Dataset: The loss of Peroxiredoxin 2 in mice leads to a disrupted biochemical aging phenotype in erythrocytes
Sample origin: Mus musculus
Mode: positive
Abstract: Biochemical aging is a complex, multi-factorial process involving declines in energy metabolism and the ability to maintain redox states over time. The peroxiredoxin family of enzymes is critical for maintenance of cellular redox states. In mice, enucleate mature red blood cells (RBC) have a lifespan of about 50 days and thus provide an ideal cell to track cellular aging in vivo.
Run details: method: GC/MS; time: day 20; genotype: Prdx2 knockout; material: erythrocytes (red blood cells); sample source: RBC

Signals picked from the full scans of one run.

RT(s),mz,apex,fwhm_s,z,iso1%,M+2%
372,146.2,5.0e5,2,-,-,-
372,116.1,4.8e5,1,-,-,-
372,163.2,3.6e5,1,-,-,-
373,70.1,5.6e5,1,-,-,-
373,127.2,5.3e5,1,-,-,-
373,69.0,3.5e5,2,-,-,-
374,170.2,3.8e5,2,1,18,-
385,73.0,2.8e6,1,-,-,-
385,77.1,3.5e5,1,-,-,-
386,142.1,1.8e6,1,1,9,-
387,112.1,1.7e6,1,1,9,2
387,224.2,7.7e5,1,1,14,-
387,56.1,6.6e5,2,-,-,-
387,98.1,5.5e5,1,-,-,-
387,69.0,4.2e5,1,-,-,-
388,73.0,6.0e6,1,1,9,6
388,341.1,3.6e6,1,1,29,18
388,147.1,1.3e6,2,-,-,-
388,325.0,9.8e5,1,-,-,-
388,429.2,9.3e5,1,-,-,-
388,430.2,5.2e5,1,-,-,-
388,431.2,5.0e5,1,1,26,7
388,326.0,4.0e5,1,-,-,-
388,72.1,3.8e5,2,-,-,-
390,174.3,4.1e5,1,1,20,6
392,72.6,7.0e5,2,-,-,-
392,282.2,6.7e5,1,1,16,9
392,73.1,1.3e6,2,-,-,-
405,207.1,3.1e6,3,-,-,-
405,295.1,6.9e5,1,1,30,-
405,72.2,5.2e5,2,-,-,-
405,209.1,4.6e5,1,-,-,-
405,73.0,4.9e6,3,1,8,-
405,206.2,3.5e5,2,-,-,-
405,281.1,3.5e5,3,1,32,-
406,208.1,7.5e5,2,-,-,-
406,299.2,4.2e5,1,-,-,-
406,71.9,3.4e5,2,-,-,-
415,73.0,2.0e6,2,-,-,-
415,204.2,1.8e6,1,1,21,8
415,218.2,9.1e5,1,-,-,-
415,147.1,7.0e5,2,1,18,11
415,72.1,3.5e5,2,-,-,-
415,241.1,2.0e6,1,1,23,8
415,256.2,4.4e5,1,1,24,11
415,75.1,4.2e5,2,-,-,-
422,216.1,4.5e5,1,1,23,9
422,72.1,3.4e5,1,-,-,-
426,112.1,8.5e5,1,1,12,-
426,96.1,3.4e5,1,-,-,-
427,218.1,5.2e5,1,-,-,-
427,219.2,3.9e5,1,-,-,-
427,73.1,1.1e6,2,1,12,-
427,86.2,4.7e5,1,1,10,-
436,72.7,3.6e5,2,-,-,-
445,126.2,2.0e6,1,1,7,2
465,72.2,4.7e5,3,-,-,-
465,71.1,4.0e5,1,-,-,-
465,73.0,2.5e6,1,1,11,-
465,281.1,1.4e6,1,-,-,-
465,327.0,5.6e5,1,1,36,23
466,147.1,1.2e6,2,1,17,10
466,282.2,5.5e5,1,-,-,-
470,90.4,5.3e5,1,-,-,-
470,91.1,3.7e6,1,-,-,-
470,92.1,3.5e6,1,1,10,1
470,281.1,1.8e6,1,1,29,17
470,190.2,1.1e6,1,1,22,6
470,57.1,6.1e5,1,-,-,-
470,72.3,5.9e5,1,-,-,-
470,77.1,4.5e5,2,-,-,-
470,133.1,3.9e5,1,1,15,-
470,105.1,3.7e5,1,-,-,-
470,73.1,3.7e6,1,1,10,-
470,147.1,1.3e6,1,1,16,16
470,207.1,8.4e5,2,1,22,-
470,285.2,3.7e5,1,1,21,5
484,270.2,4.4e5,1,-,-,-
485,196.2,8.4e6,1,1,15,4
485,73.0,4.0e6,1,1,7,10
485,147.1,9.4e5,2,-,-,-
485,195.1,8.5e5,1,-,-,-
485,77.1,5.6e5,1,-,-,-
485,72.3,4.2e5,2,-,-,-
485,194.2,4.0e5,2,-,-,-
487,232.1,4.4e5,1,1,21,7
489,155.5,4.2e5,2,-,-,-
489,156.1,3.4e6,2,1,15,4
489,73.0,2.7e6,2,1,8,-
489,258.3,3.3e5,1,1,18,10
489,147.1,8.7e5,2,1,17,9
489,155.0,3.5e5,1,-,-,-
526,73.0,8.6e5,2,-,-,-
528,142.2,4.2e5,1,-,-,-
530,246.2,7.7e5,1,1,27,14
530,73.0,1.2e6,2,1,12,22
530,147.1,6.2e5,2,1,19,14
535,281.2,4.4e5,2,1,30,14
535,73.1,1.3e6,2,1,8,-
535,147.1,6.5e5,2,-,-,-
535,221.1,4.8e5,1,1,24,10
535,355.1,4.7e5,1,-,-,-
545,451.2,3.6e5,1,-,-,-
546,73.1,5.8e5,2,1,13,-
558,92.1,3.3e6,1,1,9,1
558,91.1,3.1e6,1,-,-,-
558,218.2,7.7e5,1,1,24,-
561,73.0,4.3e6,1,1,10,12
561,277.2,4.2e6,1,1,18,5
561,292.3,1.6e6,1,1,28,7
561,57.1,7.1e5,1,1,9,9
561,221.2,6.5e5,1,-,-,-
561,145.2,3.4e5,1,-,-,-
574,72.1,3.3e5,2,-,-,-
574,73.0,3.9e6,1,1,12,15
574,227.2,2.2e6,1,1,22,11
574,147.1,1.8e6,1,1,19,9
574,203.2,1.4e6,1,1,24,12
574,128.1,5.1e5,1,-,-,-
574,156.1,5.0e5,1,-,-,-
574,317.3,4.7e5,1,-,-,-
574,216.2,3.9e5,1,-,-,-
574,226.4,3.8e5,1,-,-,-
583,201.3,3.3e5,2,-,-,-
583,73.0,1.4e7,1,1,12,-
583,117.0,1.1e7,1,1,9,4
583,271.3,1.1e7,1,1,19,6
583,75.0,9.9e6,1,1,6,4
583,129.0,4.9e6,1,1,18,-
583,132.1,3.1e6,1,1,16,6
583,55.1,2.5e6,1,-,-,-
583,145.1,2.4e6,1,1,13,-
583,131.1,2.0e6,1,-,-,-
583,72.2,1.5e6,2,-,-,-
583,116.1,1.4e6,1,-,-,-
583,69.1,1.0e6,1,-,-,-
583,269.7,6.0e5,2,-,-,-
583,57.1,5.7e5,1,-,-,-
583,227.3,4.9e5,1,-,-,-
583,71.1,4.4e5,1,-,-,-
583,61.1,4.4e5,1,-,-,-
583,143.1,4.4e5,1,-,-,-
583,56.1,4.3e5,1,-,-,-
583,97.1,3.8e5,1,-,-,-
583,67.1,3.8e5,1,-,-,-
583,115.3,3.3e5,2,-,-,-
583,83.0,3.2e5,1,-,-,-
584,128.1,5.3e5,1,-,-,-
584,270.1,4.9e5,2,-,-,-
585,357.1,3.3e5,1,1,23,-
585,299.2,4.2e5,1,1,21,14
590,253.1,7.3e5,2,1,26,15
591,73.1,1.2e6,1,-,-,-
591,156.2,8.3e5,1,1,17,11
591,155.2,5.5e5,1,-,-,-
591,147.1,5.1e5,2,1,20,20
595,73.0,9.7e5,1,-,-,-
602,299.2,1.1e6,1,-,-,-
602,211.1,6.0e5,1,-,-,-
602,357.1,5.5e5,1,1,39,17
602,71.9,4.7e5,2,-,-,-
602,218.1,2.0e7,1,1,16,8
602,73.0,1.8e7,1,1,10,8
602,226.1,7.8e6,1,1,27,-
602,147.1,3.8e6,1,-,-,-
602,228.1,2.8e6,1,1,17,5
602,100.1,1.8e6,1,-,-,-
602,300.2,1.1e6,1,-,-,-
602,225.1,9.3e5,1,-,-,-
602,72.0,8.6e5,2,-,-,-
602,125.0,8.5e5,1,1,14,-
602,148.1,7.9e5,1,-,-,-
602,133.1,5.3e5,1,-,-,-
602,301.2,4.9e5,1,-,-,-
602,59.1,4.4e5,1,-,-,-
602,132.1,4.4e5,1,-,-,-
602,101.1,4.3e5,2,-,-,-
602,215.2,3.8e5,1,-,-,-
602,302.2,3.8e5,1,-,-,-
602,217.2,1.7e6,1,-,-,-
602,130.1,3.9e5,1,-,-,-
602,224.2,3.6e5,2,-,-,-
602,103.1,3.4e5,1,-,-,-
602,131.1,3.3e5,1,-,-,-
607,73.1,7.4e5,2,1,13,-
608,142.2,4.5e5,1,1,15,10
620,73.0,5.5e5,1,-,-,-
631,73.0,9.4e5,1,-,-,-
637,92.1,3.5e6,1,1,10,2
637,91.1,2.9e6,1,-,-,-
637,246.3,6.1e5,1,1,22,-
637,133.2,3.3e5,1,-,-,-
644,73.1,2.4e6,1,1,11,11
644,174.2,1.7e6,1,1,18,9
644,317.3,1.1e6,1,1,29,18
644,156.2,6.9e5,1,1,18,9
644,128.1,6.2e5,1,1,14,22
644,147.1,5.4e5,4,1,19,15
644,230.3,3.4e5,1,-,-,-
646,73.1,7.4e5,2,-,-,-
